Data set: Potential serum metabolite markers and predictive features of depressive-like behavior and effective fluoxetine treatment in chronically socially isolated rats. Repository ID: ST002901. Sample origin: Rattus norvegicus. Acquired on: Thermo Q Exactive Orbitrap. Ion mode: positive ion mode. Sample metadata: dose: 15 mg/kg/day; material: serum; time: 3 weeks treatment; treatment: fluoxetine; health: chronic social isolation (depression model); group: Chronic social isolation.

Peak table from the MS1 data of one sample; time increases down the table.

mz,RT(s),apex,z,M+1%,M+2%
226.089,1272,1.9e4,-,-,-
152.100,1272,1.9e4,-,-,-
144.138,1272,1.9e4,-,-,-
132.987,1275,2.5e4,-,-,-
117.066,1275,2.1e4,-,-,-
60.045,1279,2.7e5,-,-,-
72.081,1282,1.4e6,1,7,-
83.051,1285,5.6e4,-,-,-
123.055,1298,7.2e5,-,-,-
141.113,1298,3.0e5,-,-,-
355.154,1298,7.9e4,-,-,-
164.107,1298,2.1e4,-,-,-
114.066,1302,4.6e5,-,-,-
225.086,1302,2.2e5,-,-,-
80.948,1302,6.3e4,-,-,-
228.232,1302,5.4e4,-,-,-
140.001,1302,2.9e4,-,-,-
121.072,1302,2.0e4,-,-,-
165.028,1302,1.9e4,-,-,-
83.058,1305,3.8e5,-,-,-
114.091,1305,3.1e5,-,-,-
125.107,1305,1.4e5,-,-,-
206.073,1305,2.7e4,-,-,-
61.040,1308,1.4e6,-,-,-
88.076,1308,1.1e6,-,-,-
84.057,1308,4.3e5,-,-,-
83.058,1308,4.2e5,-,-,-
104.070,1308,2.7e5,1,6,-
69.045,1308,1.2e5,-,-,-
238.089,1308,8.2e4,-,-,-
97.039,1308,7.4e4,-,-,-
156.042,1308,4.8e4,-,-,-
388.341,1308,4.1e4,-,-,-
180.102,1308,3.3e4,-,-,-
117.102,1308,2.5e4,-,-,-
218.138,1308,2.1e4,-,-,-
146.165,1312,6.1e5,-,-,-
135.003,1312,1.3e5,-,-,-
158.096,1312,6.9e4,-,-,-
100.079,1312,5.1e4,-,-,-
83.040,1312,4.2e4,-,-,-
294.227,1312,3.7e4,-,-,-
238.082,1312,2.8e4,-,-,-
270.977,1312,2.8e4,-,-,-
151.086,1312,2.7e4,-,-,-
140.107,1312,2.4e4,-,-,-
107.967,1315,4.6e4,-,-,-
152.107,1315,2.8e4,-,-,-
254.093,1315,1.9e4,-,-,-
188.128,1318,2.0e4,-,-,-
83.068,1321,5.8e4,-,-,-
123.080,1321,4.7e4,-,-,-
133.063,1321,1.9e4,-,-,-
118.086,1325,1.4e6,-,-,-
123.055,1325,7.6e5,-,-,-
130.159,1325,5.4e5,1,10,-
226.080,1325,5.3e5,-,-,-
114.066,1325,4.3e5,-,-,-
60.056,1325,3.3e5,-,-,-
114.091,1325,3.1e5,-,-,-
173.078,1325,3.1e5,-,-,-
141.113,1325,2.9e5,-,-,-
151.096,1325,2.4e5,-,-,-
155.118,1325,8.6e4,-,-,-
236.083,1325,5.6e4,-,-,-
249.105,1325,5.4e4,-,-,-
189.171,1325,2.8e4,-,-,-
277.200,1325,2.4e4,-,-,-
184.144,1325,2.1e4,-,-,-
187.126,1325,2.1e4,-,-,-
62.037,1325,2.0e4,-,-,-
329.324,1325,2.0e4,-,-,-
174.135,1328,4.3e5,1,7,-
192.138,1328,1.9e4,-,-,-
167.998,1331,2.1e4,-,-,-
354.931,1331,2.0e4,-,-,-
392.286,1331,2.0e4,-,-,-
90.055,1335,5.6e5,-,-,-
394.300,1335,2.8e4,-,-,-
139.988,1338,1.5e6,1,4,37
118.086,1338,1.3e6,-,-,-
184.985,1338,1.0e6,1,6,41
199.001,1338,1.0e6,1,6,33
181.014,1338,9.6e5,1,8,36
226.012,1338,5.4e5,1,8,36
182.022,1338,1.0e5,-,-,-
131.533,1338,8.3e4,-,-,-
140.995,1338,7.6e4,-,-,-
184.017,1338,5.5e4,-,-,-
202.994,1338,5.4e4,-,-,-
98.961,1338,5.1e4,-,-,-
143.958,1338,4.8e4,-,-,-
156.990,1338,4.6e4,-,-,-
215.983,1338,4.1e4,-,-,-
142.991,1338,3.6e4,-,-,-
157.974,1338,3.3e4,-,-,-
255.972,1338,3.2e4,-,-,-
230.005,1338,2.8e4,-,-,-
115.094,1338,2.6e4,-,-,-
224.065,1338,2.5e4,-,-,-
130.122,1338,2.5e4,-,-,-
165.112,1338,2.3e4,-,-,-
217.979,1338,2.1e4,-,-,-
64.016,1341,1.0e6,-,-,-
224.011,1341,4.9e5,-,-,-
102.055,1341,2.8e5,-,-,-
110.020,1341,2.0e5,-,-,-
181.988,1341,1.7e5,-,-,-
180.990,1341,1.4e5,-,-,-
238.027,1341,8.3e4,-,-,-
111.020,1341,6.6e4,-,-,-
143.981,1341,6.5e4,-,-,-
188.978,1341,6.2e4,-,-,-
196.004,1341,6.2e4,-,-,-
178.122,1341,5.3e4,-,-,-
132.531,1341,4.8e4,-,-,-
83.080,1341,4.5e4,-,-,-
185.007,1341,4.2e4,-,-,-
112.018,1341,3.9e4,-,-,-
195.087,1341,2.1e4,-,-,-
100.956,1341,1.9e4,-,-,-
320.217,1344,1.3e5,-,-,-
89.071,1344,6.5e4,-,-,-
226.164,1344,3.1e4,-,-,-
134.071,1344,2.5e4,-,-,-
166.999,1344,2.5e4,-,-,-
169.042,1344,2.0e4,-,-,-
149.059,1344,2.0e4,-,-,-
191.154,1344,1.8e4,-,-,-
83.069,1348,6.6e4,-,-,-
83.052,1348,6.6e4,-,-,-
190.071,1348,2.2e4,-,-,-
88.076,1354,1.1e6,-,-,-
90.091,1354,7.9e5,-,-,-
123.055,1354,7.6e5,-,-,-
130.159,1354,5.5e5,-,-,-
124.089,1354,2.1e5,-,-,-
96.044,1354,1.5e5,-,-,-
239.097,1354,5.7e4,-,-,-
146.060,1354,5.3e4,-,-,-
251.159,1354,3.5e4,-,-,-
72.044,1354,3.0e4,-,-,-
115.075,1354,2.0e4,-,-,-
74.096,1357,1.5e6,-,-,-
189.073,1357,6.4e4,-,-,-
354.335,1357,1.9e4,-,-,-
185.983,1361,6.4e4,-,-,-
140.985,1361,3.3e4,-,-,-
199.999,1361,3.1e4,-,-,-
132.102,1367,6.2e5,-,-,-
209.946,1367,1.1e5,-,-,-
232.112,1367,6.0e4,-,-,-
110.521,1367,2.8e4,-,-,-
276.195,1367,2.1e4,-,-,-
224.011,1371,1.1e6,-,-,-
196.016,1371,5.9e5,1,6,-
180.021,1371,4.0e5,-,-,-
155.974,1371,2.7e5,-,-,-
179.014,1371,6.2e4,-,-,-
129.958,1371,3.9e4,-,-,-
402.901,1371,3.7e4,-,-,-
184.989,1371,3.3e4,-,-,-
198.032,1371,3.1e4,-,-,-
178.026,1371,2.4e4,-,-,-
199.975,1371,2.2e4,-,-,-
197.012,1371,2.0e4,-,-,-
141.953,1371,1.8e4,-,-,-
138.995,1374,1.2e6,1,5,-
153.011,1374,3.4e5,-,-,-
169.977,1374,3.0e5,-,-,-
157.006,1374,2.4e5,-,-,-
137.987,1374,1.9e5,-,-,-
113.963,1374,1.7e5,-,-,-
128.951,1374,1.7e5,-,-,-
183.985,1374,8.1e4,-,-,-
155.990,1374,5.1e4,-,-,-
139.995,1374,2.5e4,-,-,-
96.960,1374,2.1e4,-,-,-
215.011,1374,2.0e4,-,-,-
141.958,1377,3.6e5,-,-,-
182.978,1377,4.8e4,-,-,-
182.976,1377,4.5e4,-,-,-
240.101,1377,4.3e4,-,-,-
109.022,1377,3.5e4,-,-,-
83.080,1377,3.5e4,-,-,-
287.888,1377,3.4e4,-,-,-
89.506,1377,3.0e4,-,-,-
301.904,1377,2.9e4,-,-,-
326.919,1377,2.7e4,-,-,-
196.991,1377,2.6e4,-,-,-
110.020,1381,4.9e5,-,-,-
180.989,1381,4.3e5,1,7,13
195.005,1381,2.3e5,-,-,-
201.991,1381,2.0e5,-,-,-
152.995,1381,1.8e5,-,-,-
328.915,1381,1.8e5,-,-,-
111.984,1381,1.2e5,-,-,-
342.930,1381,8.9e4,-,-,-
97.968,1381,8.7e4,-,-,-
137.000,1381,7.7e4,-,-,-
225.015,1381,7.6e4,-,-,-
172.956,1381,6.3e4,-,-,-
372.941,1381,4.3e4,-,-,-
183.982,1381,4.2e4,-,-,-
130.533,1381,4.0e4,-,-,-
318.886,1381,3.1e4,-,-,-
215.980,1381,2.9e4,-,-,-
174.953,1381,2.8e4,-,-,-
223.961,1381,2.7e4,-,-,-
345.930,1381,2.7e4,-,-,-
194.037,1381,2.7e4,-,-,-
155.969,1381,2.3e4,-,-,-
355.875,1381,2.3e4,-,-,-
98.512,1381,2.2e4,-,-,-
191.962,1381,2.0e4,-,-,-
144.982,1384,1.1e6,-,-,-
90.055,1384,4.7e5,-,-,-
213.982,1384,8.7e4,-,-,-
216.006,1384,6.7e4,-,-,-
222.016,1384,6.2e4,-,-,-
331.914,1384,5.6e4,-,-,-
194.021,1384,4.4e4,-,-,-
141.954,1384,3.0e4,-,-,-
312.942,1384,2.9e4,-,-,-
100.079,1384,2.9e4,-,-,-
139.963,1384,2.4e4,-,-,-
130.159,1387,4.5e5,-,-,-
60.056,1387,3.0e5,-,-,-
61.029,1387,2.1e5,-,-,-
238.027,1387,1.5e5,-,-,-
167.982,1387,2.2e4,-,-,-
61.040,1390,1.3e6,-,-,-
75.092,1390,1.7e5,-,-,-
371.314,1390,6.4e4,-,-,-
243.017,1390,5.8e4,-,-,-
115.054,1394,1.9e4,-,-,-
147.983,1404,2.3e4,-,-,-
64.016,1407,7.8e5,-,-,-
238.082,1407,2.5e4,-,-,-
115.069,1407,1.9e4,-,-,-
208.133,1407,1.9e4,-,-,-
134.060,1407,1.8e4,-,-,-
167.106,1414,2.0e4,-,-,-
123.091,1417,2.1e4,-,-,-
190.071,1420,2.6e4,-,-,-
124.082,1420,1.9e4,-,-,-
114.091,1423,2.9e5,-,-,-
96.057,1423,1.8e4,-,-,-
74.060,1427,4.4e5,-,-,-
114.066,1427,3.9e5,-,-,-
141.113,1427,2.9e5,-,-,-
239.097,1427,4.6e4,-,-,-
132.102,1430,6.3e5,-,-,-
90.055,1430,5.0e5,-,-,-
413.265,1430,5.4e4,1,36,-
100.072,1430,3.1e4,-,-,-
216.922,1430,2.1e4,-,-,-
393.297,1433,1.1e5,-,-,-
286.237,1433,2.1e4,-,-,-
189.080,1433,1.9e4,-,-,-
74.096,1437,1.6e6,-,-,-
130.159,1437,4.9e5,-,-,-
122.060,1440,2.3e4,-,-,-
250.177,1443,5.7e4,-,-,-
151.949,1443,2.1e4,-,-,-
64.016,1447,9.4e5,-,-,-
190.979,1447,7.1e5,1,6,62
102.055,1447,2.9e5,-,-,-
194.975,1447,2.9e5,1,6,-
204.995,1447,2.0e5,1,8,64
208.990,1447,8.3e4,-,-,-
149.952,1447,4.8e4,-,-,-
148.986,1447,2.5e4,-,-,-
133.063,1447,2.0e4,-,-,-
150.985,1447,2.0e4,-,-,-
172.133,1447,2.0e4,-,-,-
153.948,1447,1.9e4,-,-,-
227.034,1447,1.9e4,-,-,-
90.055,1450,4.6e5,-,-,-
83.070,1450,6.0e4,-,-,-
209.985,1450,2.7e4,-,-,-
132.102,1453,5.5e5,-,-,-
61.029,1453,1.8e5,-,-,-
70.065,1453,1.1e5,-,-,-
146.989,1453,4.1e4,-,-,-
118.086,1456,1.1e6,-,-,-
75.055,1470,2.5e4,-,-,-
74.096,1473,1.6e6,-,-,-
102.055,1473,2.5e5,-,-,-
114.091,1480,2.6e5,-,-,-
61.029,1480,1.8e5,-,-,-
74.096,1483,1.5e6,-,-,-
123.055,1483,6.1e5,-,-,-
90.091,1486,6.3e5,-,-,-
238.082,1486,2.4e4,-,-,-
84.066,1493,5.2e4,-,-,-
109.521,1493,2.7e4,-,-,-
196.004,1496,1.2e5,-,-,-
236.164,1496,2.1e4,-,-,-
182.991,1496,2.0e4,-,-,-
83.081,1499,3.7e4,-,-,-
61.040,1503,1.2e6,-,-,-
140.961,1503,2.4e4,-,-,-
496.338,1503,2.0e4,-,-,-
64.016,1506,7.8e5,-,-,-
84.057,1506,4.2e5,-,-,-
181.988,1506,3.4e5,-,-,-
61.029,1506,1.6e5,-,-,-
153.993,1506,7.4e4,-,-,-
137.998,1506,6.7e4,-,-,-
223.014,1506,3.3e4,-,-,-
195.019,1506,2.5e4,-,-,-
119.060,1506,2.2e4,-,-,-
118.086,1509,1.1e6,-,-,-
123.055,1509,6.1e5,-,-,-
83.052,1509,6.5e4,-,-,-
254.093,1513,2.3e4,-,-,-
178.990,1513,2.3e4,-,-,-
88.039,1519,3.4e5,-,-,-
132.987,1519,2.0e4,-,-,-
70.065,1523,1.1e5,-,-,-
81.047,1526,4.4e4,-,-,-
132.102,1529,6.5e5,-,-,-
130.159,1529,5.5e5,-,-,-
90.055,1529,4.2e5,-,-,-
141.113,1529,2.5e5,-,-,-
135.003,1529,9.9e4,-,-,-
239.097,1529,5.4e4,-,-,-
133.063,1529,2.1e4,-,-,-
118.086,1532,1.1e6,-,-,-
83.058,1532,4.6e5,-,-,-
83.069,1532,6.9e4,-,-,-
205.041,1532,1.9e4,-,-,-
84.057,1536,4.8e5,-,-,-
88.112,1536,1.7e5,-,-,-
61.029,1536,1.4e5,-,-,-
238.111,1536,7.6e4,-,-,-
222.068,1536,5.5e4,-,-,-
89.079,1536,5.1e4,-,-,-
165.010,1536,4.0e4,-,-,-
167.998,1536,3.2e4,-,-,-
96.057,1536,2.1e4,-,-,-
166.122,1536,2.1e4,-,-,-
165.112,1536,2.0e4,-,-,-
82.065,1536,2.0e4,-,-,-
144.138,1536,2.0e4,-,-,-
132.102,1539,6.2e5,-,-,-
199.180,1539,5.6e4,-,-,-
344.227,1539,1.9e4,-,-,-
354.336,1539,1.9e4,-,-,-
74.096,1542,1.6e6,1,6,-
81.047,1546,4.7e4,-,-,-
77.070,1549,2.8e4,-,-,-
83.058,1556,4.5e5,-,-,-
90.055,1556,4.1e5,-,-,-
67.029,1556,4.7e4,-,-,-
82.053,1556,3.8e4,-,-,-
133.063,1556,2.8e4,-,-,-
98.096,1556,1.9e4,-,-,-
118.086,1559,1.2e6,-,-,-
90.091,1559,6.5e5,-,-,-
60.056,1559,2.7e5,-,-,-
108.068,1559,2.7e5,-,-,-
100.112,1559,9.4e4,-,-,-
238.082,1559,2.8e4,-,-,-
68.050,1559,2.2e4,-,-,-
77.091,1559,1.9e4,-,-,-
83.052,1562,8.2e4,-,-,-
169.042,1562,2.3e4,-,-,-
115.075,1562,2.0e4,-,-,-
83.051,1566,7.3e4,-,-,-
83.040,1566,4.0e4,-,-,-
223.988,1569,1.5e5,-,-,-
141.958,1569,1.1e5,-,-,-
141.983,1569,7.3e4,-,-,-
195.993,1569,6.6e4,-,-,-
186.981,1569,6.5e4,-,-,-
137.987,1569,5.5e4,-,-,-
200.996,1569,4.5e4,-,-,-
152.995,1569,3.0e4,-,-,-
167.998,1569,2.8e4,-,-,-
105.042,1572,6.7e5,-,-,-
96.057,1576,2.0e4,-,-,-
123.055,1579,4.8e5,-,-,-
83.081,1579,4.9e4,-,-,-
123.085,1582,1.6e6,-,-,-
88.076,1582,8.4e5,-,-,-
64.016,1582,6.7e5,-,-,-
130.086,1582,3.0e5,-,-,-
60.056,1586,2.6e5,-,-,-
66.034,1586,1.2e5,-,-,-
69.045,1586,7.8e4,-,-,-
64.016,1602,6.8e5,-,-,-
105.042,1602,6.3e5,-,-,-
67.042,1602,2.1e5,-,-,-
60.056,1606,2.3e5,-,-,-
83.040,1606,5.1e4,-,-,-
208.133,1606,1.9e4,-,-,-
74.096,1612,1.3e6,-,-,-
132.102,1612,6.0e5,-,-,-
